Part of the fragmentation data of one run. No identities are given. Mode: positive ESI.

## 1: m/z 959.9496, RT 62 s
Vs (above 50% of base peak) at m/z 959.964.
M (5-20%) at m/z 632.790,756.707,957.981.
W (below 5%) at m/z 325.216,727.793,787.719,826.740,851.780,900.591.

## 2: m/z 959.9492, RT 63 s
Vs (above 50% of base peak) at m/z 129.051,699.661,741.641,760.179,776.104,881.485,882.726,958.003.
S (20-50%) at m/z 303.177,844.748.

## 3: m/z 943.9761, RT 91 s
Vs (above 50% of base peak) at m/z 324.950,347.263,517.750,790.961,792.210,797.057,803.307,810.158,824.468,874.349.

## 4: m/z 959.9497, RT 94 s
Vs (above 50% of base peak) at m/z 376.432,460.964,804.255,884.994,957.988.
S (20-50%) at m/z 159.114,706.574,712.618,790.480,932.871.

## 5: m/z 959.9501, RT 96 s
Vs (above 50% of base peak) at m/z 405.498,414.379,493.141,503.020,632.559,710.680,806.994,827.677,941.035,957.949.

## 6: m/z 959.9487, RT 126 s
Vs (above 50% of base peak) at m/z 187.008,320.980,414.849,720.727,767.764,817.637,872.531,881.076,957.456,957.979.

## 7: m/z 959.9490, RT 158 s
Vs (above 50% of base peak) at m/z 959.960.
M (5-20%) at m/z 301.180,467.998,480.974,571.487,721.726,880.893,887.266,894.448,957.979.

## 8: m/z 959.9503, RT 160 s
Vs (above 50% of base peak) at m/z 101.003,788.712,795.832,850.757,926.081,957.994.
S (20-50%) at m/z 429.097,738.721,825.954,829.596.

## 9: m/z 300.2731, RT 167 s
Vs (above 50% of base peak) at m/z 300.278.
S (20-50%) at m/z 162.972.
M (5-20%) at m/z 140.145,164.966,180.982,220.942,240.989,257.246,257.270,291.760.

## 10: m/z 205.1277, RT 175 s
Vs (above 50% of base peak) at m/z 178.120,205.131.
M (5-20%) at m/z 162.974,179.122.
W (below 5%) at m/z 122.021,125.989,168.046,177.007,189.173,196.131.

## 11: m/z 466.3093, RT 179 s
Vs (above 50% of base peak) at m/z 412.284.
S (20-50%) at m/z 337.253,413.287,430.294,431.298,448.305.
M (5-20%) at m/z 319.242,338.254,449.307,466.314.

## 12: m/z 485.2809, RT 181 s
Vs (above 50% of base peak) at m/z 412.287,449.312,466.317.
S (20-50%) at m/z 295.236,337.251,413.264,430.297,431.290,448.304,470.286.

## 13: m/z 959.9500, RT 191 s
Vs (above 50% of base peak) at m/z 959.963.
M (5-20%) at m/z 728.790,758.702,780.706,866.169,884.784,893.228,895.812,905.991,957.970.

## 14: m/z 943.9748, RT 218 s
Vs (above 50% of base peak) at m/z 226.954,409.193,489.841,776.436,783.022,823.771,853.680,884.524,887.848,894.800.

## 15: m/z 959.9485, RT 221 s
Vs (above 50% of base peak) at m/z 243.102,280.182,321.247,573.816,766.810,786.880,833.367,849.956,921.991,958.017.

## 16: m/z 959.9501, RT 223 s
Vs (above 50% of base peak) at m/z 247.137,317.175,437.149,556.917,610.777,682.712,706.801,860.771,864.355,895.842.

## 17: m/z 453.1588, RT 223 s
Vs (above 50% of base peak) at m/z 453.165.
M (5-20%) at m/z 183.063,225.021,231.986,239.165,251.834,280.989,370.409,372.054,451.213.

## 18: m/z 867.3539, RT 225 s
Vs (above 50% of base peak) at m/z 453.168.
S (20-50%) at m/z 454.170.
M (5-20%) at m/z 455.167.
W (below 5%) at m/z 437.189,438.194,456.160,521.156.

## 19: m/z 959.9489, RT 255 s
Vs (above 50% of base peak) at m/z 365.123,441.295,465.118,574.054,829.367,851.442,858.431,892.758,893.335,957.999.

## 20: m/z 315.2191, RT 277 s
Vs (above 50% of base peak) at m/z 260.013,313.213.
S (20-50%) at m/z 136.939,158.936,220.181,232.921,240.990,276.708,277.063,277.149.

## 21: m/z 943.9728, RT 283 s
Vs (above 50% of base peak) at m/z 174.022,245.061,510.160,596.550,732.826,740.784,805.819,849.370,849.712,863.395.

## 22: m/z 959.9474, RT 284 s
Vs (above 50% of base peak) at m/z 296.168,499.931,646.253,717.642,752.804,770.739,822.058,901.833,913.742,924.694.

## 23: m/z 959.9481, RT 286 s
Vs (above 50% of base peak) at m/z 174.032,555.866,698.308,738.835,747.293,889.284,894.056,896.444,899.748,957.954.

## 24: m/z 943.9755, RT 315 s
Vs (above 50% of base peak) at m/z 752.853,807.266,830.744,833.218,850.386,851.833,853.453,862.881,865.414,884.607.

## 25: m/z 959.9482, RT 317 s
Vs (above 50% of base peak) at m/z 959.959.
M (5-20%) at m/z 386.927,675.761,706.209,739.111,864.887,880.456,884.927,894.229,957.961.

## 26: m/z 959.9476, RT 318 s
Vs (above 50% of base peak) at m/z 959.961.
M (5-20%) at m/z 301.180,621.073,701.177,809.365,839.428,862.360,900.979,911.890,929.713.

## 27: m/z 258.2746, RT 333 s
Vs (above 50% of base peak) at m/z 207.176,256.257.
S (20-50%) at m/z 113.968,143.114,179.987,192.140,216.953,218.910,239.201,242.079.

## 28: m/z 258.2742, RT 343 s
Vs (above 50% of base peak) at m/z 256.299.
M (5-20%) at m/z 109.101,133.100,161.137,179.963,189.161,214.912,221.050,230.863,256.265.

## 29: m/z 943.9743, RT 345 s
Vs (above 50% of base peak) at m/z 250.150,424.885,822.240,838.885,862.716,863.751,865.196,873.841,887.005,894.007.

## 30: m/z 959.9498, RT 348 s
Vs (above 50% of base peak) at m/z 959.960.
M (5-20%) at m/z 437.141,631.393,811.410,873.906,910.730.
W (below 5%) at m/z 549.753,870.879,887.882,958.002.

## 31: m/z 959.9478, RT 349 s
Vs (above 50% of base peak) at m/z 226.952,302.174,310.052,336.167,650.951,857.317,867.768,878.867,879.351,903.757.

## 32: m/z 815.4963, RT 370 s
Vs (above 50% of base peak) at m/z 815.505.
M (5-20%) at m/z 203.073,419.180,518.959,541.307,812.569.
W (below 5%) at m/z 454.767,493.384,589.043,629.788.

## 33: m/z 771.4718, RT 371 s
Vs (above 50% of base peak) at m/z 226.956,247.143,430.922,767.531,768.526.
S (20-50%) at m/z 155.066,329.110,350.885,497.841,670.406.

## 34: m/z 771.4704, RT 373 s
Vs (above 50% of base peak) at m/z 131.934,220.941,226.950,247.207,558.802,574.841,597.182,749.357,767.540,768.519.

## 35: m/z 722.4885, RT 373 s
Vs (above 50% of base peak) at m/z 247.210,722.498.
S (20-50%) at m/z 178.115,226.945,393.796,487.262,588.869,619.318,692.764,705.471.

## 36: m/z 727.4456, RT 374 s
Vs (above 50% of base peak) at m/z 226.952,265.963,318.204,328.136,547.777,641.788,671.283,723.495,724.512.
S (20-50%) at m/z 693.755.

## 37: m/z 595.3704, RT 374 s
Vs (above 50% of base peak) at m/z 156.070,171.062,215.096,226.951,287.158,331.177,366.851,432.898,444.890,592.376.

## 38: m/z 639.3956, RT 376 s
Vs (above 50% of base peak) at m/z 122.069,176.094,226.955,271.141,287.147,306.979,369.161,513.275,525.203,571.862.

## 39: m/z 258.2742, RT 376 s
Vs (above 50% of base peak) at m/z 258.278.
M (5-20%) at m/z 161.131,189.169,207.174,208.182,214.923,216.004,239.014,240.268,251.064.

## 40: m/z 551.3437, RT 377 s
Vs (above 50% of base peak) at m/z 115.974,116.962,171.061,259.128,287.149,309.187,465.241,480.485,519.003,527.486.

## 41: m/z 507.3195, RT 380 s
Vs (above 50% of base peak) at m/z 155.068,199.189,210.032,230.113,237.003,275.868,279.097,288.921,381.186,421.221.

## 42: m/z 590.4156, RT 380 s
Vs (above 50% of base peak) at m/z 590.421.
S (20-50%) at m/z 573.410.
M (5-20%) at m/z 123.078,133.082,211.144,226.972,247.202,292.256,332.854,574.395.

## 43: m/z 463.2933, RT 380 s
Vs (above 50% of base peak) at m/z 108.148,111.042,112.957,443.866.
S (20-50%) at m/z 112.045,217.062,244.974,385.108,391.213,421.025.

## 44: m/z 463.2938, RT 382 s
Vs (above 50% of base peak) at m/z 463.301.
M (5-20%) at m/z 112.054,151.032,311.192,313.979,377.190,407.198,419.172,461.194,461.280.

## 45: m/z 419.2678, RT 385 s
Vs (above 50% of base peak) at m/z 285.104,293.820,304.904,357.211,358.049,359.867,377.016,379.318,403.172,416.251.

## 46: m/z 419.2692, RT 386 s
Vs (above 50% of base peak) at m/z 142.056,149.024,243.114,243.869,293.145,302.878,350.892,353.009,354.908,359.184.

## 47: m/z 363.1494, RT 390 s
Vs (above 50% of base peak) at m/z 174.995,226.952,236.990,286.314,287.323,292.974,307.276,319.850,325.226,352.355.

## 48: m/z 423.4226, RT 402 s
Vs (above 50% of base peak) at m/z 140.143,288.923.
S (20-50%) at m/z 135.077,270.876,359.361,360.906,385.178,420.190,420.261,420.752.

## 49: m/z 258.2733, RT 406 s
Vs (above 50% of base peak) at m/z 107.089,111.116,115.078,129.986,149.133,183.136,197.093,219.983,230.080,236.917.

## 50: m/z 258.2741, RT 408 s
Vs (above 50% of base peak) at m/z 67.070,97.101,121.101,141.055,161.134,189.162,208.121,240.265,256.224,256.264.

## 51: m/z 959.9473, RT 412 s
Vs (above 50% of base peak) at m/z 129.989,349.931,424.889,490.792,552.866,691.146,746.221,872.700,891.183,957.972.

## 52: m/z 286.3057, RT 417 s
Vs (above 50% of base peak) at m/z 284.331.
M (5-20%) at m/z 51.918,253.213,268.299,284.292.
W (below 5%) at m/z 111.116,220.935,229.004,229.094,246.943.

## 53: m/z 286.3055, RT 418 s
Vs (above 50% of base peak) at m/z 284.331.
M (5-20%) at m/z 268.295.
W (below 5%) at m/z 116.980,181.081,202.857,227.182,229.097,243.111,243.223,269.230.

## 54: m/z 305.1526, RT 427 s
Vs (above 50% of base peak) at m/z 305.156.
M (5-20%) at m/z 116.071,160.085,223.058,243.086,252.064,278.146,302.172,303.102,303.132.

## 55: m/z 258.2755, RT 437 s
Vs (above 50% of base peak) at m/z 258.280.
M (5-20%) at m/z 147.086,152.944,165.173,188.130,189.087,194.905,207.103,211.202,256.305.

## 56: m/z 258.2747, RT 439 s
Vs (above 50% of base peak) at m/z 256.260.
S (20-50%) at m/z 107.966,117.087,147.122,197.116,198.939,207.177,229.902,232.937,239.152.

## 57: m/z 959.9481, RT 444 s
Vs (above 50% of base peak) at m/z 226.946,242.925,411.301,822.800,878.673,890.851,913.579,917.771,937.362,957.988.

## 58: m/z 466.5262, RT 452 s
Vs (above 50% of base peak) at m/z 103.040,131.035,233.002,285.884,286.979,321.214,328.085,385.252,463.278,463.801.

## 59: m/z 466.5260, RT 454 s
Vs (above 50% of base peak) at m/z 226.957,463.776,464.306.
S (20-50%) at m/z 257.947,262.922,275.005,279.143,382.849,397.140,425.119.

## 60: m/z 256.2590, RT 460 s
Vs (above 50% of base peak) at m/z 102.090,121.105,129.074,137.139,140.818,155.105,167.917,189.164,199.945,207.203.

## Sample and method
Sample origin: Cyanobacteria
MS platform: maXis
Preparation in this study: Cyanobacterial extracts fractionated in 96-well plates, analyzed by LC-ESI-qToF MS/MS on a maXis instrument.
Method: LC-ESI-qToF MS/MS, maXis
Study: Cyanobacteria
